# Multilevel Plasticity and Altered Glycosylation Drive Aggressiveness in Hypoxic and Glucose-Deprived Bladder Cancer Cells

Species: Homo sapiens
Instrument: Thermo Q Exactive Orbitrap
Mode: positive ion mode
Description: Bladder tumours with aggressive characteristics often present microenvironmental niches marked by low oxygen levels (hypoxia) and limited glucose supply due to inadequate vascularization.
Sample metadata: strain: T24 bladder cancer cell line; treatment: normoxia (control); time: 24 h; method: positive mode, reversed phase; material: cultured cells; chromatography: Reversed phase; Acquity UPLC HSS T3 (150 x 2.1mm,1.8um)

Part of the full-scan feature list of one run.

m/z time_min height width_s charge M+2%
125.9947 3.82 5.9e4 11 - -
142.9763 3.84 2.6e5 391 - -
177.1274 3.84 1.7e5 275 - -
159.1167 3.84 9.4e4 17 - -
141.0367 3.84 8.5e4 437 - -
190.1588 3.84 7.4e4 28 - -
249.1847 3.84 7.2e4 17 - -
302.9138 3.84 7.1e4 25 - -
163.4909 3.84 5.8e4 28 - -
225.1482 3.84 5.3e4 9 - -
230.1749 3.86 3.0e5 6 - -
215.9933 3.86 1.7e5 186 - -
154.9838 3.86 1.1e5 23 - -
164.1070 3.86 1.0e5 102 - -
213.1485 3.86 9.1e4 9 - -
176.0318 3.86 5.9e4 19 - -
158.9487 3.88 1.0e5 250 - -
167.1429 3.88 7.2e4 87 - -
537.1657 3.88 6.2e4 17 - -
300.9202 3.90 3.4e5 185 - -
143.0451 3.90 7.8e4 15 - -
168.9804 3.90 5.9e4 18 - -
130.0434 3.90 4.8e4 11 - -
97.9693 3.92 3.4e5 295 - -
171.0345 3.92 1.3e5 187 - -
74.5313 3.92 6.7e4 71 - -
183.1379 3.92 6.3e4 25 - -
149.9528 3.92 5.7e4 15 - -
379.0835 3.92 5.2e4 11 - -
136.0384 3.95 9.3e4 18 - -
222.1464 3.95 7.6e4 10 - -
134.0966 3.95 5.6e4 8 - -
135.9791 3.97 1.7e5 44 - -
290.2686 3.97 1.6e5 6 - -
200.1645 3.97 1.2e5 14 - -
445.1198 3.97 6.6e4 42 - -
216.1957 3.99 3.3e5 6 - -
136.0162 3.99 1.7e5 34 - -
113.9601 3.99 1.4e5 60 - -
181.1586 3.99 8.6e4 28 - -
